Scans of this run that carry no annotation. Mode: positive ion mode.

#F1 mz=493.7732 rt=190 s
- 84.0475/21
- 86.0983/61
- 95.0452/14
- 116.0715/100
- 119.0484/13
- 124.0943/15
- 136.0745/65
- 137.0784/14
- 155.0822/22
- 158.0660/30
- 211.1476/23
- 213.1541/12
- 217.1330/20
- 235.1431/35
- 245.1282/68
- 246.1279/14
- 254.1506/16
- 263.1448/11
- 294.1245/18
- 337.2224/35
- 340.1317/12
- 352.1907/12
- 360.1925/13
- 365.2166/57
- 371.6869/13
- 385.7193/12
- 387.6531/14
- 393.8012/15
- 395.9573/17
- 399.1444/13
- 399.1969/42
- 399.2375/22
- 400.1915/16
- 419.2065/15
- 492.1967/12
- 492.2395/13

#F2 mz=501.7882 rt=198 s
- 79.0584/6
- 84.0794/9
- 86.0961/23
- 136.0743/26
- 154.0991/5
- 155.0837/23
- 183.1470/13
- 185.1650/26
- 186.1681/9
- 205.1008/5
- 213.1640/31
- 216.1374/7
- 217.1340/46
- 229.1560/100
- 230.1177/6
- 230.1600/24
- 231.1164/9
- 233.1304/17
- 242.1225/6
- 245.1269/27
- 261.1244/7
- 263.1362/10
- 268.1636/12
- 286.1747/25
- 287.1762/10
- 302.1516/9
- 321.6665/6
- 332.9202/5
- 342.1812/8
- 358.2217/9
- 383.2261/30
- 399.1999/14
- 407.8368/6
- 437.4165/6
- 446.1511/6
- 483.3038/10

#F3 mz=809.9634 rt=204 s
- 86.0982/12
- 129.1021/5
- 263.1387/25
- 264.1411/5
- 360.1917/100
- 361.1972/24
- 564.2795/4
- 700.8571/5
- 758.0680/4

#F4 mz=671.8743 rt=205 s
- 86.0948/13
- 120.0818/19
- 141.1018/8
- 156.0784/10
- 169.1357/15
- 170.1395/18
- 197.1316/100
- 237.1324/13
- 244.1277/13
- 245.1179/11
- 268.1259/11
- 269.2051/8
- 296.1674/8
- 296.2010/16
- 297.1896/8
- 306.8816/8
- 313.2010/9
- 341.1950/8
- 343.1942/10
- 359.8646/8
- 367.2695/19
- 377.1498/8
- 389.2449/11
- 395.2673/23
- 408.9369/7
- 474.7442/8
- 475.2460/14
- 496.7881/8
- 497.2021/8
- 513.8569/9
- 514.2762/10
- 553.9119/12
- 560.0229/10
- 562.0001/9
- 572.7569/7
- 668.8602/9

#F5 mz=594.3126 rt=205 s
- 84.0488/7
- 114.0927/8
- 120.0773/10
- 148.0648/10
- 157.0991/9
- 161.0208/5
- 171.1555/6
- 186.1705/5
- 198.1078/5
- 199.1292/6
- 211.1484/8
- 213.1626/12
- 217.1330/8
- 245.1137/100
- 263.1515/5
- 297.1852/5
- 314.1873/11
- 342.1812/16
- 343.1819/8
- 355.0393/9
- 382.2065/6
- 401.0476/7
- 402.2386/6
- 425.2147/8
- 427.2661/6
- 455.2671/28
- 457.2598/9
- 472.3101/12
- 486.2756/6
- 500.9473/5
- 522.7771/7
- 536.9028/6
- 555.3397/5
- 557.2696/6
- 583.3231/28
- 584.3401/6

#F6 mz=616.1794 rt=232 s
- 84.0862/12
- 85.0502/14
- 109.0772/10
- 110.0718/9
- 120.0859/15
- 140.0590/10
- 175.1186/9
- 179.9905/11
- 215.1435/12
- 235.1055/16
- 264.8803/11
- 290.9346/12
- 294.1079/9
- 306.9788/9
- 319.0911/18
- 340.2110/8
- 377.8572/11
- 393.9661/11
- 413.9842/10
- 418.2031/8
- 439.9077/8
- 448.8304/8
- 475.9924/9
- 494.7402/8
- 523.2886/10
- 533.9009/9
- 537.9524/11
- 540.0061/9
- 542.1417/8
- 557.1584/35
- 558.1629/30
- 558.2144/13
- 559.1826/9
- 589.3383/8
- 590.3517/9
- 616.1774/100

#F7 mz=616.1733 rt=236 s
- 110.0715/7
- 116.0745/9
- 139.0569/7
- 141.1248/7
- 158.9628/7
- 176.0847/11
- 207.1110/7
- 211.1093/8
- 223.1618/9
- 241.0850/9
- 260.8885/7
- 262.8912/8
- 291.9759/8
- 347.2187/11
- 351.0716/9
- 369.1899/7
- 388.7001/8
- 407.8900/9
- 424.8218/15
- 426.9447/7
- 435.2718/7
- 448.9378/7
- 474.7854/7
- 477.9966/11
- 482.8300/7
- 500.2345/9
- 533.0500/8
- 540.0107/28
- 556.9636/9
- 557.1651/36
- 558.1395/7
- 558.1747/19
- 560.1511/11
- 572.1379/8
- 576.7711/10
- 616.1746/100

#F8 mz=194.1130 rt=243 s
- 90.0466/9
- 91.0547/5
- 98.0596/6
- 98.9861/9
- 107.0510/59
- 108.0525/6
- 121.0630/6
- 135.0458/100
- 140.0070/6
- 160.0416/9
- 166.8674/6
- 179.0480/7
- 190.9159/6

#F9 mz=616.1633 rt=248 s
- 80.9502/23
- 81.0316/23
- 98.0976/21
- 113.0801/39
- 158.0313/28
- 186.1238/21
- 195.1510/21
- 227.1166/32
- 285.1941/25
- 289.0009/33
- 300.1133/23
- 340.8317/24
- 361.7997/29
- 386.1772/27
- 397.9385/27
- 398.8976/49
- 408.8613/21
- 411.8717/21
- 417.0236/29
- 417.2635/30
- 427.0528/27
- 428.2171/21
- 470.7930/27
- 475.9851/30
- 488.9390/25
- 498.1509/34
- 509.1773/34
- 532.3071/23
- 539.1633/21
- 540.0091/21
- 551.8141/29
- 557.1585/100
- 558.1624/62
- 569.2130/22
- 572.1556/33
- 594.4443/27

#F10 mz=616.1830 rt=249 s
- 117.9769/8
- 141.0546/6
- 178.0114/6
- 181.0211/6
- 186.9640/5
- 204.1066/6
- 212.1009/6
- 224.9401/7
- 226.1273/7
- 268.1664/8
- 282.9691/8
- 288.9879/9
- 292.8752/7
- 296.1373/6
- 300.9056/6
- 302.3727/6
- 313.6809/8
- 324.8340/8
- 331.9665/9
- 333.1779/6
- 389.2051/11
- 422.0443/7
- 423.8465/6
- 426.8665/6
- 452.2619/6
- 461.8649/9
- 477.9844/5
- 529.1226/6
- 529.1627/6
- 538.0136/5
- 540.0139/10
- 556.1774/12
- 557.1606/48
- 557.9995/6
- 573.1509/8
- 616.1760/100

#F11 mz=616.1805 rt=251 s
- 80.9493/15
- 136.0614/17
- 144.1219/20
- 157.1089/24
- 230.1308/20
- 232.9154/17
- 259.0941/15
- 267.9264/19
- 273.8817/23
- 274.9278/19
- 278.8979/16
- 284.9812/17
- 292.9321/21
- 311.0361/16
- 326.8607/18
- 329.9618/21
- 338.9481/20
- 357.0057/18
- 393.9941/28
- 398.2557/17
- 429.0688/16
- 458.1473/22
- 477.9940/20
- 488.7894/25
- 519.2751/14
- 525.1013/17
- 539.9807/22
- 547.1684/17
- 557.1547/74
- 558.0067/16
- 558.1688/24
- 559.1729/16
- 572.1375/17
- 580.2468/14
- 614.1769/21
- 616.1855/100

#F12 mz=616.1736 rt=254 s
- 85.0827/8
- 121.0855/8
- 126.0937/10
- 186.1723/11
- 207.9769/7
- 220.9414/15
- 242.9390/7
- 253.1203/8
- 263.1427/12
- 270.0786/7
- 278.8978/11
- 300.9008/7
- 310.8825/7
- 326.8553/7
- 329.9641/20
- 361.0732/7
- 394.8999/7
- 420.7782/6
- 436.2639/6
- 458.8103/6
- 471.1458/8
- 477.9932/14
- 484.8074/6
- 488.0903/8
- 494.8446/7
- 514.7946/7
- 522.8941/9
- 540.0079/15
- 557.1646/63
- 558.0200/14
- 558.1652/9
- 559.1604/9
- 572.1491/10
- 600.9990/6
- 614.1830/14
- 616.1783/100

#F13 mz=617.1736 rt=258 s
- 167.9429/9
- 171.1503/8
- 217.0757/8
- 240.1402/10
- 248.9231/8
- 269.9370/15
- 274.9290/8
- 288.9235/8
- 289.9569/7
- 290.9421/8
- 291.9401/13
- 322.8935/7
- 329.9720/9
- 332.9909/7
- 374.8394/11
- 391.8869/7
- 393.9592/15
- 413.9861/25
- 415.9768/8
- 425.8322/9
- 455.9853/30
- 475.9899/14
- 477.9852/28
- 502.9127/8
- 510.8853/11
- 515.0157/8
- 520.1540/8
- 521.1626/8
- 540.0125/100
- 544.1712/8
- 545.7407/8
- 556.7967/10
- 557.1693/39
- 558.0106/24
- 558.1594/31
- 617.1793/29

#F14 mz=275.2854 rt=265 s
- 84.9606/13
- 85.1040/4
- 88.0769/52
- 102.0898/5
- 104.1110/5
- 106.0872/79
- 119.0512/6
- 147.0834/5
- 155.0803/5
- 160.9224/4
- 176.9397/5
- 188.9211/6
- 205.0244/4
- 212.2340/8
- 213.2406/7
- 220.9497/6
- 225.1153/4
- 230.2509/13
- 235.1362/6
- 239.2493/4
- 256.2654/100
- 257.2711/29
- 273.0975/7

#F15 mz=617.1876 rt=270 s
- 81.0468/14
- 226.9518/12
- 248.9939/21
- 272.8806/13
- 283.9126/13
- 291.9520/12
- 306.1874/13
- 309.9437/13
- 327.9650/13
- 331.9474/19
- 342.8947/13
- 349.9639/14
- 351.9667/14
- 352.9506/18
- 362.9839/14
- 372.9456/17
- 393.9713/30
- 407.3764/12
- 413.9825/24
- 415.9665/18
- 440.2178/19
- 455.9837/20
- 470.3240/15
- 475.9762/14
- 477.9818/40
- 498.1620/19
- 513.2335/13
- 539.9991/100
- 541.0167/16
- 557.1625/49
- 558.0168/48
- 558.1660/24
- 572.8158/14
- 614.1761/14
- 614.4785/19
- 617.1866/64

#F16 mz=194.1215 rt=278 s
- 84.9602/9
- 107.0510/100
- 108.0520/7
- 121.0773/6
- 126.9580/8
- 135.0442/68
- 145.0171/9
- 151.9316/6
- 174.0390/9

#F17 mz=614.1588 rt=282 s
- 86.1018/38
- 103.9790/24
- 110.0725/41
- 184.0738/24
- 188.9210/26
- 214.9415/22
- 229.0309/22
- 235.0022/17
- 247.1074/24
- 261.9132/29
- 262.9203/41
- 271.2069/22
- 285.0645/31
- 288.9182/17
- 301.1041/26
- 340.8900/23
- 359.0405/20
- 362.8636/33
- 410.8621/17
- 433.1174/21
- 433.9818/20
- 436.8395/21
- 453.8561/17
- 463.2305/21
- 463.2671/26
- 507.0900/16
- 511.9944/22
- 516.4666/17
- 537.1510/18
- 540.1565/25
- 542.0845/26
- 553.3397/16
- 557.1583/100
- 558.1716/59
- 566.2339/16
- 585.0067/24

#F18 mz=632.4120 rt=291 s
- 337.2540/4
- 355.2641/100
- 356.2674/24
- 373.2751/21
- 374.2758/6
- 431.2762/19
- 432.2808/4
- 447.2423/12
- 448.2443/5
- 465.2530/21
- 466.2523/8
- 483.2629/5

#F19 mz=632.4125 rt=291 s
- 355.2640/100
- 356.2678/32
- 373.2732/12
- 374.2791/6
- 429.2305/5
- 431.2761/22
- 432.2835/6
- 447.2434/16
- 465.2547/28
- 466.2602/8
- 483.2624/7

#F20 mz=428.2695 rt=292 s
- 355.2632/100
- 356.2678/24
- 373.2719/5
- 411.2212/5

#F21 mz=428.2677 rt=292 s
- 355.2635/100
- 356.2689/27
- 373.2766/6
- 411.2205/5

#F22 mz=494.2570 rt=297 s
- 82.9465/5
- 105.0750/6
- 119.0854/4
- 167.0506/4
- 257.1145/4
- 261.1613/4
- 289.1056/5
- 313.1630/5
- 350.2232/5
- 376.8445/5
- 378.1674/6
- 384.8297/4
- 393.2061/10
- 394.2145/4
- 411.2193/19
- 412.2231/7
- 429.2325/16
- 430.2321/6
- 431.2673/6
- 432.2850/6
- 433.1953/5
- 433.2842/8
- 444.2332/6
- 447.1948/8
- 447.2428/92
- 448.2438/19
- 449.2068/5
- 453.2605/21
- 454.2724/5
- 456.7341/4
- 465.2520/100
- 466.2524/23
- 467.2519/6
- 483.2578/26
- 484.2758/25
- 487.2386/4

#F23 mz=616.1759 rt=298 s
- 223.0908/9
- 231.0831/7
- 255.1211/8
- 273.0340/7
- 275.1315/9
- 290.0133/9
- 431.2768/7
- 432.2882/12
- 447.2246/8
- 453.2783/10
- 455.2628/8
- 465.2707/7
- 480.2384/8
- 483.2029/7
- 489.2512/9
- 505.2014/8
- 511.2337/8
- 527.1501/11
- 527.2527/7
- 530.1063/8
- 534.2413/7
- 538.8845/7
- 540.0090/12
- 547.1942/8
- 553.1606/10
- 555.1669/19
- 557.1306/11
- 557.1769/44
- 558.0461/7
- 558.1749/40
- 569.1585/10
- 571.1638/8
- 572.1637/16
- 577.2328/7
- 614.1740/15
- 616.1716/100

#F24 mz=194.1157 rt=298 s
- 98.0587/6
- 107.0493/74
- 135.0455/100
- 136.0491/9
- 194.1157/12

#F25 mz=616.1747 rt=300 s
- 163.0412/8
- 200.9519/8
- 239.1260/7
- 250.0012/10
- 273.9495/10
- 276.9181/6
- 287.9418/6
- 356.8559/7
- 393.9744/11
- 398.8989/7
- 406.8054/7
- 413.9943/7
- 440.0802/7
- 456.8348/6
- 465.2509/6
- 477.9806/11
- 496.1591/7
- 498.1655/8
- 505.1927/6
- 529.2147/10
- 530.8142/7
- 531.1492/6
- 541.2285/8
- 555.1676/16
- 557.1609/76
- 558.0052/7
- 558.0586/10
- 558.1755/35
- 559.1679/8
- 559.6246/9
- 572.1558/29
- 573.1467/8
- 579.2344/8
- 613.3303/8
- 614.1782/26
- 616.1780/100

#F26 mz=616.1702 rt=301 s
- 110.0728/8
- 187.1066/8
- 190.9813/9
- 220.9367/9
- 236.9442/8
- 252.8684/9
- 282.9016/8
- 289.1508/8
- 340.8836/9
- 348.8852/9
- 350.8997/8
- 366.0161/12
- 380.8929/11
- 390.4124/9
- 392.8212/8
- 399.1202/8
- 415.0417/9
- 440.8194/8
- 478.9934/8
- 490.2270/8
- 494.8085/9
- 514.5994/9
- 528.3873/8
- 539.9964/8
- 555.1646/9
- 556.1584/8
- 557.1665/100
- 558.1658/79
- 568.2291/10
- 571.1606/8
- 572.1451/15
- 573.1552/16
- 576.2556/9
- 586.1843/12
- 614.1783/18
- 616.1746/90

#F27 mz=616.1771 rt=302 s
- 120.0797/5
- 128.9546/12
- 176.9230/6
- 238.9282/6
- 242.8767/5
- 336.8850/7
- 340.8354/9
- 354.9554/6
- 368.8884/6
- 372.2030/7
- 378.8561/7
- 388.8266/7
- 399.0134/6
- 410.8791/7
- 417.8484/5
- 422.8272/5
- 429.0770/6
- 455.9829/6
- 457.9872/8
- 462.8150/5
- 466.2741/5
- 474.7827/6
- 486.6767/5
- 515.2299/5
- 524.0676/6
- 528.5752/5
- 539.2114/6
- 540.0303/7
- 552.4459/6
- 554.1516/9
- 557.1635/53
- 558.1703/15
- 567.1873/7
- 572.1498/6
- 573.1749/5
- 616.1750/100

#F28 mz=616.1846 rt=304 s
- 115.0857/5
- 116.9203/5
- 188.9109/5
- 228.1078/5
- 248.9180/5
- 263.9211/4
- 291.9398/4
- 306.2050/7
- 321.0326/6
- 331.9465/8
- 337.9875/4
- 338.8817/6
- 345.9211/6
- 384.8664/10
- 408.8418/5
- 413.9734/4
- 422.8509/5
- 469.7798/6
- 475.9886/12
- 477.9917/6
- 498.2995/4
- 504.9704/4
- 513.1606/5
- 515.1597/6
- 525.9065/4
- 527.1531/6
- 555.1686/4
- 556.1479/5
- 557.1669/41
- 558.1716/14
- 572.1451/8
- 598.1978/7
- 608.8026/4
- 614.1725/11
- 614.1913/12
- 616.1794/100

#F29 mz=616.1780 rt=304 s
- 118.9710/9
- 129.0996/9
- 140.9568/8
- 191.0543/9
- 267.0290/10
- 292.8953/10
- 300.8928/15
- 312.3282/12
- 346.8106/8
- 366.8714/7
- 372.8824/7
- 408.8230/9
- 421.0142/7
- 441.2905/11
- 444.8969/10
- 446.8722/8
- 447.2623/15
- 448.8570/8
- 458.0257/6
- 477.9898/13
- 489.7776/7
- 513.1888/12
- 555.1714/12
- 556.1570/7
- 557.1614/70
- 558.0198/12
- 558.1618/30
- 559.1774/8
- 560.1713/8
- 572.1660/15
- 573.1544/12
- 577.4094/7
- 586.8112/11
- 614.0015/7
- 614.1795/19
- 616.1757/100

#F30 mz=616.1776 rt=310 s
- 90.9812/3
- 120.9771/4
- 128.9559/4
- 164.9202/3
- 173.1308/3
- 209.0977/3
- 234.9425/2
- 269.9457/2
- 274.9363/3
- 290.0103/3
- 290.8849/3
- 291.9338/4
- 323.9331/3
- 328.9473/3
- 331.1790/3
- 342.2270/3
- 345.0569/3
- 413.0137/2
- 424.8247/3
- 477.9868/4
- 494.7602/3
- 498.1369/3
- 511.1412/2
- 528.7833/3
- 539.9927/5
- 544.8515/2
- 555.1618/12
- 557.1644/50
- 558.1668/15
- 559.1655/5
- 560.1726/6
- 572.1499/8
- 572.2394/3
- 581.8407/3
- 614.1821/6
- 616.1762/100

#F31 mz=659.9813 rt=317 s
- 142.0988/5
- 144.0467/4
- 171.0778/6
- 200.9577/6
- 203.0665/4
- 212.1425/5
- 224.1436/6
- 227.1696/5
- 233.9594/4
- 254.8832/6
- 262.9402/5
- 291.9510/5
- 330.9373/5
- 374.8737/5
- 384.8475/8
- 392.2219/6
- 427.0120/4
- 427.8708/5
- 459.0144/7
- 462.8582/5
- 531.3301/4
- 534.8006/7
- 557.1608/27
- 559.1286/6
- 561.0193/6
- 563.1456/7
- 570.1782/4
- 573.1534/5
- 585.1362/8
- 614.1913/5
- 616.1786/100
- 617.1829/31
- 618.1865/12
- 632.1733/6
- 657.3764/5
- 658.1685/7

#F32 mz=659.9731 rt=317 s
- 134.9202/5
- 173.0918/5
- 213.1621/4
- 246.1168/4
- 256.9074/5
- 272.1252/6
- 294.1734/6
- 308.9025/5
- 326.8938/7
- 389.2469/4
- 390.8142/6
- 394.9782/4
- 404.8636/4
- 411.1593/5
- 458.8121/5
- 494.7763/5
- 500.8727/4
- 530.1298/5
- 557.1699/23
- 558.1628/10
- 573.1650/5
- 589.1684/5
- 614.2068/5
- 615.1721/10
- 616.0399/5
- 616.1769/100
- 617.1791/68
- 618.1922/12
- 621.5341/5
- 633.1769/5
- 654.6063/5

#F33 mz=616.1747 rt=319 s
- 498.1503/4
- 555.1852/2
- 557.1636/45
- 558.1674/16
- 559.1741/4
- 560.1760/2
- 572.1520/3
- 573.1539/2
- 586.1700/3
- 587.1566/2
- 614.1762/7
- 616.1766/100

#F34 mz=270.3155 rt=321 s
- 80.9465/2
- 85.1036/4
- 102.1283/3
- 152.9969/1
- 160.9243/2
- 184.2053/6
- 186.2231/30
- 186.9267/2
- 187.2276/2
- 200.9244/2
- 216.9482/1
- 225.1108/2
- 239.1700/1
- 270.3181/100

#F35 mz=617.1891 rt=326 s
- 232.1384/4
- 269.9392/6
- 278.9106/5
- 371.9643/6
- 372.8908/4
- 393.9685/6
- 413.9749/7
- 415.9707/7
- 455.9838/7
- 475.9875/4
- 477.9868/12
- 498.1595/6
- 513.1306/5
- 540.0040/22
- 544.1592/6
- 555.1742/5
- 556.1758/6
- 557.1662/100
- 558.0158/7
- 558.1643/47
- 572.1429/6
- 614.1812/18
- 615.1781/8
- 617.1820/69

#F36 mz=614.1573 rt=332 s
- 267.1124/6
- 437.1914/8
- 455.7419/5
- 486.4868/4
- 498.1531/11
- 555.1750/10
- 557.1612/100
- 558.1016/4
- 558.1622/43
- 572.1431/18
- 573.1617/6

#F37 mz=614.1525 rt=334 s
- 90.9761/5
- 129.1034/5
- 340.9067/4
- 437.1921/10
- 498.1381/5
- 527.1497/5
- 544.1577/5
- 555.1636/13
- 556.1525/7
- 557.1602/100
- 558.1644/35
- 559.1684/7
- 572.1611/11

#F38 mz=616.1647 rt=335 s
- 499.1696/4
- 528.1625/6
- 539.1636/4
- 544.1679/6
- 556.1819/5
- 557.1666/100
- 558.1672/49
- 559.1639/11
- 572.1660/9
- 614.1854/11

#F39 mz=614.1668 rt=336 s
- 80.9490/5
- 107.9737/5
- 262.9381/5
- 283.1077/4
- 364.8898/5
- 440.1789/6
- 476.1876/4
- 498.1500/11
- 499.1533/5
- 543.1494/10
- 544.1387/6
- 554.1359/6
- 555.1686/14
- 557.0981/5
- 557.1630/100
- 558.1674/41
- 572.0785/6
- 572.1520/20
- 573.1490/9
- 586.1746/5
- 587.1622/7

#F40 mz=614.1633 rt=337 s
- 84.9599/4
- 90.9770/6
- 132.9866/4
- 214.0884/4
- 367.1481/5
- 413.2683/4
- 497.1427/4
- 498.1550/7
- 499.8741/5
- 527.1573/4
- 528.1415/5
- 555.1669/6
- 557.1614/100
- 558.1702/32
- 571.1592/7
- 572.1542/15
- 573.1641/4

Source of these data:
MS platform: maXis
Study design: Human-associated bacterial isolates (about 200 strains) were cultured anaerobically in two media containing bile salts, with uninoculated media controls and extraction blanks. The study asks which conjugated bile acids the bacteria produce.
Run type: medium control
Time: 72 h anaerobic incubation
Extract: methanol
Strain: Treponema denticola AL_2
Method: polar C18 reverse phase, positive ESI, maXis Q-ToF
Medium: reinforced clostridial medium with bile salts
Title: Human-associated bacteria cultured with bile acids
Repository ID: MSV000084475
